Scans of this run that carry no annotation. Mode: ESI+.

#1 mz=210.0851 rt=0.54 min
MZ  Abund
86.0982  42
88.0931  62
97.0011  50
100.0781  72
112.9591  50
123.0125  218
124.0168  38
125.0092  61
127.9590  44
128.1120  35
130.9665  40
132.1076  83
152.8751  44
154.9435  47
166.0595  151
183.0928  37
210.0850  999

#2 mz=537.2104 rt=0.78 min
MZ  Abund
120.0805  50
127.0388  42
166.0853  115
178.0858  74
264.1219  145
265.1243  46
282.1339  31
292.1186  156
293.1202  22
310.1281  999
311.1315  143
328.1391  199
329.1406  25

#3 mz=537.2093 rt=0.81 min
MZ  Abund
97.0273  25
120.0809  21
132.0861  30
166.0854  158
167.0900  20
178.0843  58
210.0804  33
264.1223  108
282.1340  39
292.1189  140
293.1201  67
310.1272  999
311.1313  166
328.1396  97

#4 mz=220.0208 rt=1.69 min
MZ  Abund
98.9741  999
101.0095  162
105.0753  63
116.9904  86
128.9637  61
132.0372  57
136.9317  56
138.9620  56
140.9585  61
159.0033  210
186.0437  49

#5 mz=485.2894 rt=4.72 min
MZ  Abund
76.0373  69
105.0699  43
131.0848  60
145.1052  47
158.0820  65
159.1168  62
199.1478  61
201.1646  71
209.1314  128
211.1505  117
213.1622  122
227.1436  148
227.1817  82
237.1618  43
241.1962  46
318.2104  47
319.2415  186
320.2453  89
337.2524  446
338.2554  106
412.2845  999
413.2851  329
414.2921  60
430.2959  185
448.2994  49
450.2326  48
468.2428  59
470.2864  203

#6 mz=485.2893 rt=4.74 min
MZ  Abund
121.1004  54
145.0989  58
158.0813  160
159.1181  89
183.1161  66
185.1319  108
199.1494  72
209.1335  147
211.1461  63
213.1642  138
225.1617  69
227.1428  204
227.1791  63
229.1594  91
241.1950  55
293.2259  59
295.2075  55
319.2422  368
320.2461  129
337.2511  576
338.2579  254
412.2850  999
413.2823  452
430.2951  273
431.3022  59
456.2505  83
468.2450  96
470.2894  166

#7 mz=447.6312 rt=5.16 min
MZ  Abund
106.0364  34
177.1257  28
200.9277  24
213.1177  22
268.0958  815
269.1018  72
280.0641  174
283.0897  27
298.0738  127
299.0754  46
302.0616  26
302.1082  23
305.0802  999
306.0828  63
309.0771  24
314.0848  683
315.0915  28
316.0841  106
324.0533  86
326.0707  26
332.0799  28
336.0915  39
342.0604  36
358.0469  23
360.0756  38
386.0087  24
407.0650  24
425.9626  34

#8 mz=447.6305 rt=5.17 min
MZ  Abund
212.1111  20
268.0967  641
269.1024  108
270.1023  24
280.0647  173
297.0994  21
298.0748  161
299.0811  49
305.0804  999
306.0834  33
306.2524  26
314.0450  22
314.0862  549
315.0905  34
316.0843  34
324.0557  89
325.0569  28
330.0667  40
342.0638  45

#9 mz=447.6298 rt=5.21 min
MZ  Abund
240.0686  33
268.0963  721
269.1017  114
270.0967  24
280.0644  207
281.0684  21
285.0982  27
298.0744  169
299.0764  45
305.0806  999
306.0848  80
314.0857  470
315.0883  44
316.0844  35
324.0569  93
342.0657  114
360.0777  22

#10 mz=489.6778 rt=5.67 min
MZ  Abund
268.0966  193
269.0988  53
280.0651  34
298.0762  38
305.0820  149
314.0857  108
315.0929  37
319.0953  265
320.1029  32
328.1014  204
329.1059  37
333.1118  999
334.1153  82
342.1164  521
343.1217  63
370.0963  40
489.6784  114

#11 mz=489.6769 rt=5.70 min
MZ  Abund
268.0963  264
269.0997  51
280.0637  60
298.0745  33
305.0812  130
314.0854  149
316.0865  29
319.0965  330
320.0989  28
324.0564  23
328.1016  265
329.1049  25
333.1112  999
334.1142  125
342.1172  582
343.1221  85
370.0966  57
489.6768  122

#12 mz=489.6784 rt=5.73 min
MZ  Abund
268.0959  365
269.1003  85
280.0652  98
281.0644  21
298.0777  41
305.0806  216
305.2496  23
314.0873  169
316.0833  37
319.0958  401
320.0986  50
324.0556  24
328.1019  305
329.1074  32
333.1125  999
334.1169  106
335.1125  23
342.0632  27
342.1167  585
343.1216  54
370.0993  78
371.1007  25
388.1082  40
489.6774  118

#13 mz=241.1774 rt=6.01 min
MZ  Abund
98.9748  999
99.9790  69
100.9771  25
102.9816  34
107.0846  22
116.9464  20
116.9860  110
128.9496  29
129.0191  23
129.9919  22
137.0846  21
140.0010  117
150.9736  25
199.9964  22
241.1764  33

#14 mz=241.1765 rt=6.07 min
MZ  Abund
82.0646  24
98.9743  999
99.0451  24
99.9783  49
115.0743  27
116.9843  150
122.0698  25
135.0429  30
140.0011  109
144.9509  27
146.1019  26
158.9956  114
160.9902  46
173.9700  27
241.1790  24

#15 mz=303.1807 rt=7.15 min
MZ  Abund
95.0840  22
105.9830  24
117.0675  26
118.9990  80
121.0126  999
122.0122  104
122.0277  27
123.0117  33
137.0079  317
138.0079  82
153.0034  22
154.0083  20
160.9906  80
161.1004  20
162.9962  20
203.0922  300
204.0969  41
219.0868  44
221.1031  55
285.1688  64

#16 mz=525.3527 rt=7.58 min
MZ  Abund
80.9488  48
133.0342  47
153.0893  54
166.9756  45
167.0080  55
168.0532  47
171.1000  52
184.0748  67
203.0558  48
209.0786  51
219.1403  46
251.1879  43
253.1949  83
258.1112  45
263.1002  43
273.0649  48
273.1666  46
327.1812  60
384.2144  48
391.2918  50
466.3340  87
525.3514  999

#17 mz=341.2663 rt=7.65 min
MZ  Abund
81.0676  56
111.0437  64
123.1190  50
133.0976  80
143.0863  57
162.9014  47
179.1450  59
187.0802  80
210.0782  125
240.2299  106
301.1406  53
341.2677  999

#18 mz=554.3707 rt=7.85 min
MZ  Abund
99.0811  34
105.9958  34
109.1012  51
134.9952  48
193.1210  35
211.0840  36
219.1053  37
230.9763  42
232.0590  40
233.0633  34
233.1586  33
239.1269  42
251.0876  57
254.0428  33
264.0035  35
282.1401  32
295.2627  34
305.9320  47
340.0623  40
447.3011  36
479.4062  31
554.3717  999

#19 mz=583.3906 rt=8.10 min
MZ  Abund
117.0928  35
121.1026  34
134.0329  32
184.9847  34
231.0743  34
232.0568  37
237.9671  32
243.0454  39
271.9703  35
277.1067  38
280.0866  34
287.1602  40
323.1100  31
329.1596  32
349.9341  34
389.2478  45
391.3194  35
394.1648  37
447.2876  37
453.2472  33
463.9687  31
465.2208  32
507.1339  33
525.8929  77
526.9003  36
543.9163  51
572.4069  36
583.3918  999

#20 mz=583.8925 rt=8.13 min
MZ  Abund
104.9901  40
216.0974  47
230.9093  36
254.0455  39
255.1199  36
256.9488  38
286.8855  37
299.2040  37
311.0945  41
311.2915  45
331.2115  42
388.2451  47
415.3360  34
451.3654  44
523.9025  45
524.9014  107
525.8956  53
562.9282  59
565.7029  50
583.8939  999

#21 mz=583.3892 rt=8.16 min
MZ  Abund
119.0875  50
148.0338  30
173.0076  31
175.0347  35
176.0649  38
179.0879  30
184.0733  32
197.0790  30
201.0772  34
215.1610  33
219.1352  31
229.0755  31
236.1706  41
269.0575  36
300.2718  33
313.1889  33
335.1300  35
354.1105  32
411.2140  31
441.2778  34
500.4261  40
525.9005  65
526.2633  33
543.9067  35
551.6670  42
555.3932  44
581.3401  50
583.3912  999

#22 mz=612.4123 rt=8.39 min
MZ  Abund
162.9505  38
180.1150  23
229.9916  24
232.0616  23
264.8498  25
266.0346  25
272.1292  27
284.8122  25
287.0779  31
332.9959  22
334.2104  55
367.2362  23
434.2295  22
445.2718  57
447.2281  29
453.2882  24
489.3428  27
505.3345  25
519.3392  24
539.1747  23
610.4482  27
612.4128  999

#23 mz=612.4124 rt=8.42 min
MZ  Abund
87.0437  32
171.1017  32
194.1659  32
203.1432  34
210.0811  30
213.0603  31
249.0338  34
265.0903  28
271.1145  30
295.1547  32
326.1403  48
334.2146  32
339.1602  28
347.1802  30
368.2410  28
371.2440  27
389.2492  53
447.2879  40
505.3344  29
505.3604  29
523.1627  30
528.9054  31
539.1891  30
569.9651  32
571.2436  28
581.2512  29
604.3328  28
612.4127  999

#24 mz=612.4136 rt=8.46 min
MZ  Abund
86.0975  64
107.0864  65
109.0436  57
123.1210  59
152.0587  103
171.0299  60
186.1172  101
193.0860  60
206.9826  62
224.9016  53
232.0635  61
256.2029  53
258.2052  56
268.1084  59
314.2770  55
324.3567  50
341.3040  64
385.2768  64
389.2611  57
411.9977  52
528.9051  57
529.8937  71
547.9060  69
612.4146  999

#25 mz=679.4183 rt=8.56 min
MZ  Abund
111.0435  10
111.0818  15
130.0980  9
133.0942  7
167.1076  7
171.1349  14
184.0736  38
185.1003  7
191.1442  8
207.1319  11
210.0794  7
219.1754  11
232.0608  9
245.1487  8
269.0065  9
285.1204  9
287.2109  9
306.9631  8
307.1177  7
323.1920  7
377.2353  8
401.2265  7
423.2448  9
455.6610  9
473.3997  7
623.2304  9
677.4051  8
679.4167  999

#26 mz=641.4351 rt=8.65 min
MZ  Abund
113.0603  26
140.0689  62
157.1046  28
157.1205  26
185.0798  37
225.1064  27
241.0370  27
249.1433  24
255.2334  26
269.0733  33
289.0951  26
295.1437  24
311.9840  30
312.8827  23
318.9576  30
340.1180  25
355.2794  23
505.3434  35
526.2067  29
641.4333  999

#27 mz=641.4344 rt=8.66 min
MZ  Abund
111.0800  30
117.0894  40
136.0562  25
152.0570  28
179.1473  28
195.0707  35
232.0592  53
254.1634  43
255.2289  39
311.2865  27
313.2058  54
316.1716  27
319.0757  34
329.1683  25
339.1490  28
343.1501  25
372.2518  29
435.1585  27
480.3781  25
495.2567  26
505.3270  30
513.2607  26
541.7847  25
542.3522  34
563.3774  29
599.1542  27
600.4109  29
641.4313  999

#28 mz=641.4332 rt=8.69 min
MZ  Abund
99.0791  68
117.0964  31
165.0526  31
176.0697  29
178.0240  27
184.0721  87
195.0800  26
211.1005  27
232.0642  25
232.2222  42
255.1606  28
257.1689  31
264.2638  33
283.2652  83
308.2860  29
331.2083  69
351.1435  25
389.2598  40
435.2738  30
439.1851  27
445.2831  25
447.2966  38
500.3469  29
561.3660  27
604.4928  25
641.4349  999

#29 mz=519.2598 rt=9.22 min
MZ  Abund
104.0695  19
123.1172  22
135.0032  34
157.0866  45
162.9036  21
162.9548  28
163.9059  21
179.0904  20
181.0827  18
184.8945  19
236.1274  20
251.1376  25
252.0541  18
308.1143  25
332.1660  19
343.7714  26
361.2851  24
364.1743  50
381.3013  38
403.1930  31
417.2415  18
459.2704  18
464.2705  19
517.3175  27
517.3535  25
517.3831  22
517.4267  27
519.2616  999

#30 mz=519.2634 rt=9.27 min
MZ  Abund
85.0624  26
104.9985  18
156.0787  37
159.0503  20
159.0640  68
162.9062  20
175.1189  18
179.0681  19
184.9766  22
210.0851  32
211.0305  18
232.0638  31
236.0971  26
252.0500  20
262.0628  21
263.9622  29
264.1054  19
281.1325  20
323.2215  18
335.1266  19
363.1742  44
364.1807  25
380.2486  18
420.2476  28
479.2663  25
517.2187  25
517.3607  27
519.2625  999

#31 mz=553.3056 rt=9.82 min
MZ  Abund
137.0611  13
163.1267  18
183.1778  13
210.0770  15
232.0673  20
236.1286  75
251.0496  13
254.0478  19
280.1452  14
299.3498  30
307.1125  27
311.7733  17
335.1489  14
363.1740  39
364.1783  25
391.2844  123
392.2822  17
410.1851  13
419.2357  29
420.2368  15
509.2731  23
510.2880  29
550.6349  40
551.3440  37
551.3992  40
551.6301  298
551.6800  19
553.3059  999

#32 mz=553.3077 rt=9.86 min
MZ  Abund
82.9440  48
149.0207  51
161.0125  58
173.1306  45
177.0929  59
232.0573  45
234.1131  116
235.1251  51
236.1217  96
279.1606  63
307.1093  91
331.1602  46
361.3056  53
363.1751  239
369.1372  46
385.2219  44
391.2804  187
413.2690  201
416.9372  55
443.2942  97
497.2886  45
511.2846  50
512.3049  67
550.6269  221
550.6826  44
551.2976  76
551.6328  762
553.3060  999

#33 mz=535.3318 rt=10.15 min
MZ  Abund
251.0466  219
282.2804  87
299.3036  23
307.1091  452
308.1144  95
363.1718  999
364.1761  262
365.1798  35
419.2354  332
420.2379  79
421.2386  30
441.2197  77
475.2984  139
476.3003  30
477.2987  24
497.2798  439
498.2837  108

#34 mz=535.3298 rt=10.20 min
MZ  Abund
251.0464  221
252.0478  33
281.2904  35
282.2805  63
283.2830  25
299.3086  43
307.1096  480
308.1119  63
309.1140  39
363.1715  999
364.1731  150
365.1771  24
381.1784  25
419.2322  293
420.2361  67
441.2167  72
475.3012  48
476.3011  28
495.2654  21
497.2781  485
498.2829  149

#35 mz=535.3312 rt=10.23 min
MZ  Abund
57.0702  21
198.1271  23
251.0476  226
252.0517  40
281.2954  25
282.2792  80
283.2945  23
299.3074  36
307.1096  469
308.1130  46
363.1722  999
364.1761  192
419.2349  187
420.2378  61
441.2214  52
475.2981  77
476.2994  22
495.2614  32
497.2795  368
498.2871  116

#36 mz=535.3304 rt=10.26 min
MZ  Abund
95.0886  30
251.0476  200
252.0450  24
281.3032  26
282.2796  166
291.1710  23
299.3065  84
307.1086  467
308.1080  35
363.1717  999
364.1751  209
419.2345  336
420.2380  109
441.2162  67
442.2209  23
475.2948  111
476.2957  25
497.2789  456
498.2805  52
533.4198  21

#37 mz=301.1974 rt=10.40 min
MZ  Abund
87.0436  58
126.0556  54
145.0970  58
159.1156  53
243.1976  59
286.1605  58
301.1979  999

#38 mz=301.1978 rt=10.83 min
MZ  Abund
117.0689  60
131.0870  68
156.1389  63
159.1830  53
163.1443  55
169.0463  52
217.1029  52
229.1946  57
255.1545  60
301.1979  999

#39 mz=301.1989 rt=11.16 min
MZ  Abund
67.0513  42
83.0084  45
117.0726  42
153.0913  43
157.0810  39
255.1503  39
301.1972  999

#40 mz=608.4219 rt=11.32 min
MZ  Abund
164.1299  35
193.0809  26
209.1178  30
216.1425  22
249.0917  30
282.2714  24
300.9123  22
314.9203  43
355.9279  29
369.2677  25
402.3414  25
468.8799  24
510.2602  23
523.9008  30
524.9052  25
525.8970  390
526.8997  117
527.8948  147
528.9019  44
529.8908  129
530.8929  24
543.9066  43
544.9111  37
545.9061  24
547.9061  47
562.9254  25
606.4047  47
608.4219  999

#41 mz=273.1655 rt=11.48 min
MZ  Abund
149.0755  45
160.0737  71
232.0647  152
233.0688  59
257.1371  48
273.1646  999

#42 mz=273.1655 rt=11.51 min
MZ  Abund
143.0854  53
190.0181  47
213.0869  51
232.0584  155
273.1666  999

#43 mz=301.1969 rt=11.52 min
MZ  Abund
171.1172  80
255.0685  54
255.1538  200
284.2874  74
301.1962  999

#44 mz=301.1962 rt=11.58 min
MZ  Abund
100.0736  54
117.0672  110
159.1169  102
195.0985  60
255.1629  68
301.1973  999

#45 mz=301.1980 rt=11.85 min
MZ  Abund
165.0947  35
217.1030  35
240.2321  53
244.1730  32
255.1578  73
298.9098  33
299.2091  38
301.1986  999

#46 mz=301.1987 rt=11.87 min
MZ  Abund
120.9678  46
167.0691  40
197.1148  52
255.1567  71
301.1974  999

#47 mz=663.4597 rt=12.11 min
MZ  Abund
146.0346  23
384.1486  33
439.2080  290
440.2123  55
475.2928  21
495.2697  999
496.2734  253
497.2786  95
498.2889  23
519.2637  23
551.3314  716
551.4023  22
552.3366  284
553.3403  66
554.3525  27
607.3962  381
608.3976  182
648.4377  23
663.4604  181

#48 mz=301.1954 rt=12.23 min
MZ  Abund
91.0525  62
117.0681  48
132.0781  56
133.0966  55
157.0858  65
173.9872  51
229.1050  48
301.1963  999

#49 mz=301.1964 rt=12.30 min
MZ  Abund
93.0678  82
117.0666  56
188.0625  62
216.1545  56
220.9671  56
225.0699  69
240.2296  56
283.1866  55
301.1965  999

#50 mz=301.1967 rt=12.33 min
MZ  Abund
95.0864  53
159.1169  42
167.0071  46
211.1245  44
214.0875  60
217.0997  50
255.1487  56
301.1976  999

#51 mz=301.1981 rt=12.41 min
MZ  Abund
101.0720  64
113.0584  63
159.1142  60
179.1052  56
196.1040  59
237.0526  59
240.2294  185
244.1027  55
283.2259  55
301.1980  999

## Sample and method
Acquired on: impact
Study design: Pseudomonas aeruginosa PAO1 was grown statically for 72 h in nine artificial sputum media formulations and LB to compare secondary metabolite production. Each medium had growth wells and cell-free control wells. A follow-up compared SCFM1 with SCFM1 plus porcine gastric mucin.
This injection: medium: SCFM1 artificial sputum medium; time: 72 h; run type: medium control; setting: static 24-well plate, 37 C
Dataset: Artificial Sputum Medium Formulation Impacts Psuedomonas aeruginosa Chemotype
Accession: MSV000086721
